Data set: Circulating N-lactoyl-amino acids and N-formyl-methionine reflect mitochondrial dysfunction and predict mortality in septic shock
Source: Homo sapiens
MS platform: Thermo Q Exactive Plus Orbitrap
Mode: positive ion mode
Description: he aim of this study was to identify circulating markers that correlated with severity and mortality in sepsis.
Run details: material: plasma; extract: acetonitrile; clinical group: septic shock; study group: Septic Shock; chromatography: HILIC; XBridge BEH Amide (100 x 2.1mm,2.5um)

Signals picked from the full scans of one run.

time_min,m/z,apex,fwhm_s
4.50,244.079,5.7e6,8
4.50,146.081,4.1e6,4
4.52,139.050,3.6e7,7
4.52,86.060,1.5e7,5
4.52,168.063,6.1e6,6
4.54,926.913,1.9e6,6
4.56,150.058,7.5e7,6
4.56,133.032,2.1e7,6
4.56,221.158,1.4e7,7
4.56,218.139,4.7e6,7
4.56,243.183,2.1e6,5
4.58,104.107,3.7e8,9
4.58,246.095,3.1e6,5
4.62,481.132,4.2e7,6
4.62,503.114,5.2e6,7
4.62,374.035,1.9e6,7
4.64,241.070,4.0e7,7
4.64,86.096,4.1e6,7
4.64,242.068,3.3e6,7
4.66,118.086,4.8e8,8
4.66,235.165,4.9e7,5
4.66,221.186,3.7e7,7
4.66,257.147,2.7e7,7
4.66,119.090,2.7e7,8
4.68,140.068,1.4e7,7
4.68,86.096,2.5e6,5
4.72,182.081,8.4e6,6
4.72,176.139,7.5e6,6
4.74,144.102,2.0e7,6
4.76,91.054,2.0e6,5
4.78,104.107,4.2e8,11
4.78,182.081,1.1e8,6
4.78,105.110,2.3e7,19
4.78,165.055,2.1e7,6
4.78,136.076,1.8e7,6
4.78,123.044,6.5e6,6
4.78,119.049,3.5e6,5
4.78,411.049,2.8e6,6
4.78,147.044,2.6e6,6
4.80,168.063,1.7e6,6
4.82,246.108,1.1e7,6
4.82,72.081,5.5e6,5
4.82,174.087,3.9e6,6
4.82,138.055,2.6e6,6
4.82,241.079,1.9e6,6
4.84,509.177,4.8e6,6
4.86,350.085,1.6e7,7
4.86,366.058,6.2e6,6
4.86,345.129,5.6e6,6
4.86,152.071,4.4e6,6
4.86,386.156,3.1e6,5
4.86,175.071,2.3e6,6
4.86,328.103,2.3e6,6
4.88,445.182,1.3e7,6
4.88,483.143,6.0e6,6
4.88,148.097,3.6e6,6
4.90,126.022,1.5e7,5
4.90,520.218,1.3e7,5
4.90,196.072,6.8e6,6
4.90,212.103,5.1e6,5
4.90,228.098,2.0e6,5
4.90,158.067,2.0e6,11
4.92,259.086,3.8e7,8
4.92,72.081,2.3e7,5
4.92,145.134,4.1e6,5
4.92,262.165,3.6e6,6
4.92,86.096,2.8e6,4
4.92,148.004,2.1e6,7
4.94,171.076,3.3e6,12
4.94,240.109,2.4e6,6
4.96,85.028,3.1e6,7
4.97,204.123,2.8e8,6
4.97,207.142,9.5e7,6
4.97,104.071,1.7e7,6
4.97,141.066,1.8e6,6
4.99,226.105,1.9e6,7
5.01,229.155,1.2e8,6
5.01,141.066,1.6e7,5
5.01,184.058,2.9e6,5
5.01,246.095,2.4e6,5
5.01,174.113,2.3e6,12
5.01,180.049,2.1e6,13
5.01,95.060,1.9e6,5
5.03,130.086,2.8e7,7
5.03,233.063,1.3e7,6
5.03,137.071,1.0e7,8
5.03,138.053,3.8e6,3
5.03,84.081,2.4e6,6
5.03,219.027,2.2e6,19
5.03,167.074,1.6e6,9
5.05,116.071,7.8e8,7
5.05,117.074,4.5e7,7
5.05,158.092,8.0e6,6
5.05,255.095,3.7e6,5
5.05,199.069,2.7e6,3
5.05,211.069,2.1e6,5
5.05,175.108,1.7e6,6
5.07,70.065,1.6e7,6
5.07,205.068,1.3e7,7
5.07,241.155,6.9e6,6
5.07,244.079,6.1e6,15
5.07,186.113,2.4e6,12
5.07,250.099,2.3e6,15
5.07,372.047,2.3e6,5
5.07,383.116,1.9e6,15
5.07,122.081,1.8e6,5
5.07,350.085,1.7e6,6
5.09,203.053,1.3e8,15
5.09,209.073,4.4e7,15
5.09,182.081,7.2e6,13
5.09,208.069,2.9e6,15
5.09,173.092,2.7e6,6
5.09,242.114,1.9e6,5
5.11,139.050,3.1e6,5
5.11,271.092,2.1e6,5
5.11,233.113,1.9e6,8
5.13,282.120,1.5e7,6
5.13,319.107,1.1e7,5
5.13,147.047,1.1e7,3
5.13,198.088,4.2e6,6
5.13,246.091,2.7e6,7
5.13,280.104,2.0e6,5
5.13,122.081,2.0e6,6
5.15,248.149,3.1e7,5
5.15,204.134,1.5e7,7
5.15,157.061,1.4e7,7
5.15,164.074,1.1e7,5
5.15,316.107,3.6e6,5
5.15,133.061,2.4e6,6
5.15,204.087,1.9e6,6
5.17,141.066,4.0e7,5
5.17,198.097,1.2e7,9
5.17,123.055,9.1e6,5
5.17,204.118,3.8e6,9
5.19,247.093,1.2e8,6
5.19,312.111,7.5e6,6
5.19,180.087,5.9e6,10
5.19,318.131,2.4e6,6
5.19,186.107,2.0e6,9
5.21,414.054,1.3e7,6
5.21,315.082,7.5e6,6
5.21,269.074,2.8e6,6
5.21,555.053,2.4e6,6
5.23,148.097,4.2e6,8
5.23,277.090,3.6e6,6
5.23,105.074,3.3e6,5
5.23,402.054,2.9e6,9
5.23,574.084,2.3e6,6
5.23,132.066,1.9e6,6
5.23,286.120,1.9e6,6
5.24,106.086,8.7e6,6
5.24,230.096,2.4e6,6
5.26,162.113,7.9e6,6
5.26,263.074,5.3e6,7
5.26,146.093,4.8e6,6
5.26,271.093,4.6e6,6
5.26,344.134,2.8e6,6
5.26,202.082,2.3e6,6
5.26,413.142,2.1e6,6
5.26,343.064,2.0e6,5
5.26,492.187,2.0e6,6
5.26,127.050,1.6e6,6
5.28,269.125,2.7e7,5
5.28,280.139,9.8e6,5
5.28,286.159,3.2e6,5
5.28,302.121,2.4e6,5
5.30,169.036,1.1e7,3
5.30,131.118,6.0e6,7
5.30,114.092,2.1e6,9
5.30,233.063,2.0e6,6
5.30,316.107,1.9e6,7
5.32,122.081,9.6e7,5
5.32,417.198,1.4e7,5
5.32,295.129,9.0e6,5
5.32,346.222,2.6e6,5
5.32,267.109,2.2e6,5
5.32,134.081,1.7e6,7
5.34,555.054,1.0e8,4
5.34,148.043,5.6e6,5
5.34,90.055,3.6e6,5
5.34,396.043,2.3e6,5
5.36,593.009,1.3e7,5
5.36,219.027,3.5e6,5
5.36,273.108,2.3e6,5
5.38,630.965,1.9e6,6
5.38,668.921,1.6e6,4
5.42,94.930,2.8e7,3
5.42,137.944,4.8e6,5
5.42,136.934,1.6e6,5
5.48,234.917,1.5e8,12
5.48,332.894,1.3e8,9
5.48,430.871,2.5e7,7
5.48,528.848,2.0e7,7
5.48,290.884,1.5e7,13
5.48,626.825,1.4e7,7
5.48,372.829,9.3e6,9
5.48,470.806,3.8e6,8
5.48,336.890,3.5e6,9
5.48,724.802,3.4e6,7
5.48,666.760,3.4e6,7
